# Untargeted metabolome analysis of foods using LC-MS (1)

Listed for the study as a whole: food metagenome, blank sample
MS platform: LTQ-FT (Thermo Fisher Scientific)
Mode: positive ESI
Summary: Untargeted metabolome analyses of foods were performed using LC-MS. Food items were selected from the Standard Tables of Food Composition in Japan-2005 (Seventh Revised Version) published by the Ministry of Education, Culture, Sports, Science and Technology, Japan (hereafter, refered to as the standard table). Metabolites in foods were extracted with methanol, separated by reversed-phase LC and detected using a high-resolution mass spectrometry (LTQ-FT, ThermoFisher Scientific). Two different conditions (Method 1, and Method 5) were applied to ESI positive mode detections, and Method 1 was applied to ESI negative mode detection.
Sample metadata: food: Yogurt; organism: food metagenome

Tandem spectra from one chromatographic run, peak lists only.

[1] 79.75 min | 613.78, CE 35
strong (>30%): 334.971 425.257 497.349 523.230 533.442 558.923 577.807 582.386 594.269 596.447 597.265 604.400
medium (5-30%): 251.139 437.211 565.414 569.345 591.062 595.422

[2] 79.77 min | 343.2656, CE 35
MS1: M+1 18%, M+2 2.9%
strong (>30%): 325.267
weak (<5%): 307.334

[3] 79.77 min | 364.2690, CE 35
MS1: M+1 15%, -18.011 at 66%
strong (>30%): 305.092 346.173 347.170
medium (5-30%): 120.945 124.875 203.102 212.969 263.143 277.114 288.157 312.880 315.147 318.289 320.964 323.345 328.149 349.156
weak (<5%): 337.867

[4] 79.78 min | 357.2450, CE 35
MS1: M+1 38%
strong (>30%): 341.358
medium (5-30%): 251.112 265.107
weak (<5%): 143.109 144.995 171.182 173.111 207.025 210.858 241.065 247.164 255.038 267.924 274.736 315.022 323.357

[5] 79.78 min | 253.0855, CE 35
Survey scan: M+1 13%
strong (>30%): 150.964 197.073 235.276 238.249
medium (5-30%): 112.057 125.086 127.053 128.893 133.049 140.943 174.977 179.060 207.013 208.176 210.078 211.182 217.211 225.215

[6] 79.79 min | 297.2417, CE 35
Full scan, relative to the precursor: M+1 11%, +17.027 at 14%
strong (>30%): 279.177
medium (5-30%): 239.275 261.192
weak (<5%): 138.978 147.014 149.122 169.071 181.087 188.906 191.078 196.869 211.158 219.201 221.025 225.202 237.013 243.234 257.211

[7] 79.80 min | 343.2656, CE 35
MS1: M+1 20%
strong (>30%): 325.287
weak (<5%): 307.257

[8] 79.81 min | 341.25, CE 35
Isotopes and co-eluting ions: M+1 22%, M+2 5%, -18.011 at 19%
strong (>30%): 323.304
weak (<5%): 109.043 120.952 135.153 146.995 149.163 151.100 161.049 175.148 189.203 231.039 247.240 299.284 305.270

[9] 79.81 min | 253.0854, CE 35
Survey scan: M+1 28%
strong (>30%): 151.068 235.149
medium (5-30%): 97.110 127.049 129.154 140.898 154.992 167.179 168.188 186.932 195.001 197.043 210.259 211.069 217.195 224.052 238.019
weak (<5%): 124.150

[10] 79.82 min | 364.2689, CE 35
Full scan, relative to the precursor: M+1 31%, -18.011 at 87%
strong (>30%): 305.023 346.290 347.163
medium (5-30%): 121.005 131.052 137.101 151.085 237.006 267.336 287.809 293.952 297.276 306.167 314.973 323.167 329.115 333.250 337.352

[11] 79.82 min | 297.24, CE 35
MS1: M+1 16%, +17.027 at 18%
strong (>30%): 279.213
medium (5-30%): 239.144 261.208
weak (<5%): 126.979 138.905 153.123 165.031 169.069 183.152 184.794 197.062 213.135 225.025 227.150 243.171 251.190 255.254 288.809

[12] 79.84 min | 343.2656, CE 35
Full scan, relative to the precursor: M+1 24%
strong (>30%): 325.253
weak (<5%): 294.285 301.276 307.160

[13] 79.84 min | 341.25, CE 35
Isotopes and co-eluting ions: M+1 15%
strong (>30%): 323.339
weak (<5%): 121.026 135.132 147.004 159.133 203.020 217.184 231.123 247.271 257.195 305.247

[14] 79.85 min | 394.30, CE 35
strong (>30%): 257.049 284.220 341.314 345.108 358.814 363.358 376.385 377.093
medium (5-30%): 122.985 144.025 151.074 204.919 210.945 238.061 254.145 279.875 314.893 348.398

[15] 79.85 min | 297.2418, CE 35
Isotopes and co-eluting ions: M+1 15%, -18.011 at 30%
strong (>30%): 279.237
medium (5-30%): 239.185 261.263
weak (<5%): 196.961 203.256 210.968 219.218 221.133 223.112 233.275 237.222 281.119

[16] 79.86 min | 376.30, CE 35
strong (>30%): 341.400 359.181
medium (5-30%): 151.073 183.224 190.142 191.163 272.135 273.111 326.900 332.676 357.661 358.427
weak (<5%): 129.090 173.142 198.019 231.159 313.857 317.258

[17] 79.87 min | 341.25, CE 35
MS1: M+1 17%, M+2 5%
strong (>30%): 323.253
weak (<5%): 120.982 135.061 147.055 149.142 169.184 175.081 210.889 217.178 231.012 245.290 247.159 295.235 305.237 313.279

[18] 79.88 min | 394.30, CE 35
strong (>30%): 271.030 341.395 376.216 377.392
medium (5-30%): 140.931 201.764 213.130 219.230 228.229 229.242 239.109 345.011 348.406 362.980 366.388
weak (<5%): 203.085 370.242

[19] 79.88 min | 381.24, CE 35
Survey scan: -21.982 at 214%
strong (>30%): 363.352
medium (5-30%): 337.201 364.357
weak (<5%): 171.070 176.930 177.947 193.072 199.084 210.962 238.286 253.207 285.973 323.194 335.213 340.081 372.247

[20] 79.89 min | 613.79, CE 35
strong (>30%): 299.877 369.040 417.108 539.576 553.083 555.535 566.082 577.672 596.309
medium (5-30%): 209.884 357.987 383.136 410.167 454.006 508.586 514.397 551.382 597.664

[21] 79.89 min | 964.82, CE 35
strong (>30%): 491.056 853.783 904.485 947.950
medium (5-30%): 314.238 668.514 743.320 834.293 894.368

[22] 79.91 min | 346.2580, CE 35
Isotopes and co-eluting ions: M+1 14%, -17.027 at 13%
strong (>30%): 310.291 328.373
medium (5-30%): 109.046 123.102 152.984 166.853 199.075 225.086 241.265 269.321 275.115 287.984 297.304 311.046 315.039 329.234
weak (<5%): 267.189 287.047

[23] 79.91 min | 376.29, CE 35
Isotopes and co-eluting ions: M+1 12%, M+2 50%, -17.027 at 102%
strong (>30%): 150.967 341.157 359.172
medium (5-30%): 193.018 200.958 266.307 273.154 305.239 307.157 309.073 330.172 344.831 353.161
weak (<5%): 108.899 183.022 236.191 241.974 276.007

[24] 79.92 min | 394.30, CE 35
strong (>30%): 211.063 262.311 296.226 320.989 341.320 353.228 376.461 377.274
medium (5-30%): 148.851 180.877 239.868 249.218 253.169 306.264 323.359 349.309 351.339 363.131

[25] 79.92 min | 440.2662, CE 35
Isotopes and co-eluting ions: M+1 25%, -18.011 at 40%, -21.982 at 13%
strong (>30%): 405.273 422.255
medium (5-30%): 134.943 197.093 198.935 339.080 347.282 371.222 379.182 380.131 386.688 391.285 394.049 399.462 404.083 409.211 412.088 423.470

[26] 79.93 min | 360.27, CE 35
strong (>30%): 342.087 343.069
medium (5-30%): 181.088 193.123 197.170 211.009 218.056 237.094 248.293 251.184 266.304 275.290 288.874 311.290 325.175
weak (<5%): 252.266 253.319 329.285

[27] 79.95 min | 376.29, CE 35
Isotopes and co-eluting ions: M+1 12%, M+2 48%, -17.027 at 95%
strong (>30%): 151.016 341.301 358.386 359.095
medium (5-30%): 156.085 187.178 191.186 194.965 209.211 290.926 302.126 304.085 307.911 309.181 313.186 326.664 340.316 345.006

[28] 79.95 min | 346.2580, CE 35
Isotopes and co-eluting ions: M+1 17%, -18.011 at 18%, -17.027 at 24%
strong (>30%): 255.024 297.366 310.957 329.196
medium (5-30%): 189.021 193.090 197.130 199.122 211.230 213.948 220.230 227.137 235.150 251.263 269.220 275.145 285.966 327.259

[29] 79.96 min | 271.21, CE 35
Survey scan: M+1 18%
strong (>30%): 253.195
medium (5-30%): 128.912 143.040 156.930 193.209
weak (<5%): 76.927 111.006 121.092 140.843 147.079 155.129 171.108 176.848 191.181 206.946 211.100 225.130 235.177

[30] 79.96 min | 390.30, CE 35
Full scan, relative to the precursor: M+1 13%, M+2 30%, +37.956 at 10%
strong (>30%): 341.308
medium (5-30%): 355.142 358.875 372.996
weak (<5%): 269.283 281.310 297.349 323.294 343.217 382.915

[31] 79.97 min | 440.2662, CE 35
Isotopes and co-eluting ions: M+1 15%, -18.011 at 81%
strong (>30%): 421.862 422.507 423.240
medium (5-30%): 199.182 277.001 279.145 283.273 296.320 337.169 345.152 366.835 368.653 380.185 381.359 386.936 391.271 394.753 399.440

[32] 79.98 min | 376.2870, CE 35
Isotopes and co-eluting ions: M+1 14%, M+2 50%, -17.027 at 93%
strong (>30%): 341.343 358.962
medium (5-30%): 125.118 150.985 209.200 223.147 224.879 235.150 262.231 266.776 285.119 327.173 334.861 347.154 358.238
weak (<5%): 133.040 262.948 320.113

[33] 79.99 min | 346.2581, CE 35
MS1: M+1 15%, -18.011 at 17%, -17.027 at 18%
strong (>30%): 275.196 293.242 328.177 329.052
medium (5-30%): 137.073 139.104 155.114 183.035 190.839 211.145 235.279 265.317 295.124 305.016 310.291 311.153 315.150 327.328

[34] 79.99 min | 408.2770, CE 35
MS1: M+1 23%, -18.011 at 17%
strong (>30%): 323.371 341.403 390.242 391.398
medium (5-30%): 187.189 209.161 257.261 272.048 285.347 308.185 337.291 339.918 347.228 355.279 357.271 359.092 363.317 372.915

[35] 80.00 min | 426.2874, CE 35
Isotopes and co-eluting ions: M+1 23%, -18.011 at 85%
strong (>30%): 408.272
medium (5-30%): 172.064 184.996 227.164 339.361 340.799 380.469 409.216
weak (<5%): 180.890 236.014 260.259 267.106 302.842 323.992 338.236 358.789 369.339 407.260

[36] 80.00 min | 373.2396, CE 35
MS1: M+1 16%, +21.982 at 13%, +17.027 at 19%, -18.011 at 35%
strong (>30%): 355.373
medium (5-30%): 130.986 187.200 265.241 269.283 281.244 324.063 337.293 342.866 363.818 365.025
weak (<5%): 156.851 230.914 255.176 299.157 313.060 319.336 339.225

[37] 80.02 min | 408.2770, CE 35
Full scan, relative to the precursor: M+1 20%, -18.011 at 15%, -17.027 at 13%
strong (>30%): 337.145 341.295 390.781
medium (5-30%): 186.880 267.313 285.184 322.038 343.125 359.248 372.672 391.733

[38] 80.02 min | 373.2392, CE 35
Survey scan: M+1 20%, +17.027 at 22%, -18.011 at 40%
strong (>30%): 355.313
medium (5-30%): 156.871 197.074 203.133 215.201 256.983 261.175 265.076 279.207 281.287 283.106 310.732 327.216 337.295 363.826
weak (<5%): 173.133 235.128 342.184

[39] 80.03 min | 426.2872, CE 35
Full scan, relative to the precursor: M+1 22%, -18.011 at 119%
strong (>30%): 408.378
medium (5-30%): 165.125 261.329 263.266 272.282 281.284 324.262 332.073 337.038 339.018 340.389 357.284 366.231 367.372 383.327 390.048 409.196 411.321

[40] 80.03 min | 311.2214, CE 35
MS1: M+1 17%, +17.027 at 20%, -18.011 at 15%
strong (>30%): 293.235
medium (5-30%): 253.086 275.222
weak (<5%): 110.921 141.023 161.117 167.044 181.071 183.068 193.090 196.852 211.195 239.248 240.865 243.103 263.118 265.008 277.313

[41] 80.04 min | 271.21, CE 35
strong (>30%): 253.191
medium (5-30%): 156.993 193.033
weak (<5%): 96.992 110.991 122.962 137.058 140.906 143.023 155.043 169.044 171.024 172.969 182.959 197.165 211.019 224.754 235.221

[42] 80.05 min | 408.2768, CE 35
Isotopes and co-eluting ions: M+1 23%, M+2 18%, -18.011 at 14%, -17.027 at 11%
strong (>30%): 265.259 323.200 341.366 372.931 390.197 391.156
medium (5-30%): 143.142 226.931 271.267 279.769 285.161 287.134 333.268 350.138 355.291 364.383 371.860 386.845

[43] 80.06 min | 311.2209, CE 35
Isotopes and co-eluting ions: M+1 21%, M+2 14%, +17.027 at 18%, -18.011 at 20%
strong (>30%): 293.127
medium (5-30%): 253.118 275.258
weak (<5%): 149.118 157.034 168.898 181.013 182.951 185.196 197.021 213.089 225.123 235.142 236.915 251.195 257.069 269.274 270.079

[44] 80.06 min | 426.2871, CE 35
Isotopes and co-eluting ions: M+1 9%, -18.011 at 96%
strong (>30%): 408.143
medium (5-30%): 145.117 173.025 215.049 227.172 259.322 266.899 336.280 340.342 341.225 342.136 344.419 380.296 385.690 390.852 394.670 409.282 417.967

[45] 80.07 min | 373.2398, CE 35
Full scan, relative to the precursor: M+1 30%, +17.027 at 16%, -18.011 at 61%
strong (>30%): 355.363
medium (5-30%): 185.200 229.089 239.300 281.286 283.032 311.315 354.699 356.139
weak (<5%): 143.142 173.093 187.185 200.934 284.932 301.222 328.207 339.399 358.241

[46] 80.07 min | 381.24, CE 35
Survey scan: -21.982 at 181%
strong (>30%): 363.301
medium (5-30%): 345.383
weak (<5%): 209.057 216.137 239.164 241.176 250.133 279.224 281.199 292.897 301.355 311.159 316.887 323.294 335.278 340.032 348.751 371.662

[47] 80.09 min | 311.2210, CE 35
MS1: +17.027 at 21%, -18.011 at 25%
strong (>30%): 293.203
medium (5-30%): 253.073 267.139 275.298
weak (<5%): 95.022 139.014 154.982 168.797 193.083 195.017 197.066 199.067 211.217 225.090 237.009 251.204 255.123 269.827

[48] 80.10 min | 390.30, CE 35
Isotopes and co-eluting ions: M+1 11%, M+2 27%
strong (>30%): 341.326
medium (5-30%): 355.095 358.808 359.417
weak (<5%): 151.059 191.106 225.126 231.087 239.108 300.149 372.184 372.905

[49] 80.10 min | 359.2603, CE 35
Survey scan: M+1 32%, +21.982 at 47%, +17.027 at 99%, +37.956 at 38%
strong (>30%): 310.984 342.332
medium (5-30%): 135.074 152.047 164.928 169.158 178.929 210.975 235.121 252.182 253.124 275.160 318.048 324.187 325.003 329.112 343.213 351.281

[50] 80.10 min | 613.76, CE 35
strong (>30%): 309.279 424.486 427.181 473.420 479.145 567.012 574.087 577.909 595.000 595.787
medium (5-30%): 500.177 535.429 580.471

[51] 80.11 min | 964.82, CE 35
strong (>30%): 574.426 900.870 946.609
medium (5-30%): 613.406 715.905

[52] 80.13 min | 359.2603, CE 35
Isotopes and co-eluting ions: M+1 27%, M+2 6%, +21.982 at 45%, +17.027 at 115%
strong (>30%): 341.228
medium (5-30%): 251.262 265.238
weak (<5%): 121.139 123.055 211.094 213.089 221.260 233.196 239.202 247.070 269.125 307.821 313.188 315.311 323.350 350.093 352.713

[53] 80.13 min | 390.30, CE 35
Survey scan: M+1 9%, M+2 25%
strong (>30%): 341.346
medium (5-30%): 355.218 358.695 359.306 373.145
weak (<5%): 256.292 372.225

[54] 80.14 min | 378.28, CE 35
strong (>30%): 360.196 361.237
medium (5-30%): 127.029 141.149 144.859 163.043 187.148 199.111 221.027 223.094 278.910 289.091 290.091 306.124 320.255 329.300 337.288 342.944

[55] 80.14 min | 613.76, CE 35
strong (>30%): 471.329 568.497 569.428 595.249 596.220
medium (5-30%): 399.105 403.186 415.414 453.540 490.264 541.097 550.501 553.257 557.018 559.049 580.922 597.256 605.005

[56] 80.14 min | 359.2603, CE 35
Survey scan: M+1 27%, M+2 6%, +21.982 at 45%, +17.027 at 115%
strong (>30%): 179.091 235.069 252.269 253.320 275.190 289.187 311.017 319.007 329.097 341.352
medium (5-30%): 151.051 207.024 211.216 219.220 233.827 257.195 266.178 330.894

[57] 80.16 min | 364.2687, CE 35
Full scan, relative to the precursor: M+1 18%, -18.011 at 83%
strong (>30%): 305.254 346.217 347.141
medium (5-30%): 109.080 147.042 178.147 203.209 213.228 266.140 269.162 277.328 315.063 322.804 328.237 329.057 332.947 335.709
weak (<5%): 173.000

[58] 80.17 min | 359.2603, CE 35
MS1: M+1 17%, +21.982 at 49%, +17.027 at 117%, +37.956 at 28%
strong (>30%): 341.238
medium (5-30%): 251.286 265.193
weak (<5%): 121.083 135.048 156.930 186.932 242.868 247.238 263.052 265.839 269.288 285.300 313.250 315.149 323.174 324.312 327.650

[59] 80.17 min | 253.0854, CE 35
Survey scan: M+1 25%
strong (>30%): 151.079 217.226 235.164
medium (5-30%): 128.962 136.994 140.866 152.043 155.063 159.878 179.129 183.043 197.108 199.229 207.185 210.973 225.012 238.173
weak (<5%): 135.125

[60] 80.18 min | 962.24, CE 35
strong (>30%): 409.225 461.066 515.303 738.343 814.231 864.955 883.551
medium (5-30%): 578.852 603.858 791.715 856.652 911.427

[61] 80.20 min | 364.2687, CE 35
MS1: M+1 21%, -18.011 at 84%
strong (>30%): 305.095 346.163 347.312
medium (5-30%): 147.111 150.922 153.109 154.987 161.107 165.048 175.019 215.200 241.156 253.180 268.290 294.967 315.294 328.972 355.391

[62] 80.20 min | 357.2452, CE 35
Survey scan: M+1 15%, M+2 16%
strong (>30%): 341.274
medium (5-30%): 251.205 265.266 323.207
weak (<5%): 135.124 151.088 177.024 186.982 219.154 226.913 233.293 245.164 247.205 299.266 300.957 310.292 324.210

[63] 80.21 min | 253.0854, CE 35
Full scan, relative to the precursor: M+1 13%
strong (>30%): 151.058 196.973 225.165 237.967
medium (5-30%): 108.926 128.915 137.071 138.951 141.023 167.955 169.095 185.148 195.144 196.080 209.253 212.048 217.272 231.842

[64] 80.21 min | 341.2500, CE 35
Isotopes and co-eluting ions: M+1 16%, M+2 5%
strong (>30%): 325.234
weak (<5%): 158.896 247.095 307.186 312.258

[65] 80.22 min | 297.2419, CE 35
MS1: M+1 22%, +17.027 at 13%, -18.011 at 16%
strong (>30%): 279.268
medium (5-30%): 239.165
weak (<5%): 137.027 139.077 146.959 183.229 185.225 196.956 199.219 203.045 209.098 223.097 237.173 243.162 251.170 261.181

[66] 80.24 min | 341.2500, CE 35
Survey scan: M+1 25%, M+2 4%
strong (>30%): 323.375
weak (<5%): 120.964 130.986 146.966 149.141 161.005 168.918 182.885 186.837 205.235 210.975 213.200 247.077 255.215 286.967 295.331

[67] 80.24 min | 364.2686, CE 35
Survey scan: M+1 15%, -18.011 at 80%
strong (>30%): 305.207 346.324 347.284
medium (5-30%): 124.894 126.934 130.831 137.065 141.148 155.077 172.970 178.796 223.191 253.144 271.980 277.269 321.345 322.687 342.984

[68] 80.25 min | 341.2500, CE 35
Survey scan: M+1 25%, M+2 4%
strong (>30%): 325.223
weak (<5%): 185.055 297.763 307.195

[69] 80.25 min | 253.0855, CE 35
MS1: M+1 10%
strong (>30%): 151.081 235.118
medium (5-30%): 129.165 136.914 145.100 157.149 175.016 189.149 191.018 193.092 195.043 196.094 196.938 206.990 211.238 217.232 224.975 237.949

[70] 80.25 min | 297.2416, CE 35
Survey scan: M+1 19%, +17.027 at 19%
strong (>30%): 279.257
medium (5-30%): 196.984 239.237
weak (<5%): 123.116 138.977 165.099 173.169 203.169 211.061 213.188 219.148 221.167 224.922 233.199 237.168 241.141 250.928 253.045

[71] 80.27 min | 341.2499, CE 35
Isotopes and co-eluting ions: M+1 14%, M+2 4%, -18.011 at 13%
strong (>30%): 323.365
weak (<5%): 121.088 135.162 146.970 157.076 162.958 191.187 217.126 247.262 282.131 295.249 305.163

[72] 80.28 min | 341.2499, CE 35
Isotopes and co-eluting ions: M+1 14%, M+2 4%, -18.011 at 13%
strong (>30%): 325.305
weak (<5%): 294.252 307.213

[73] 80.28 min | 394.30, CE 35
strong (>30%): 341.250 376.408
medium (5-30%): 123.100 134.951 211.848 271.227 295.987 330.252 333.175 345.282 350.429 358.382

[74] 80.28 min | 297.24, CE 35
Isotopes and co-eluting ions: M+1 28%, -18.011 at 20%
strong (>30%): 279.166
medium (5-30%): 197.100
weak (<5%): 153.065 154.980 156.995 170.982 208.985 211.075 221.183 225.080 237.013 239.199 243.209 253.051 255.087 261.280 268.971 281.337
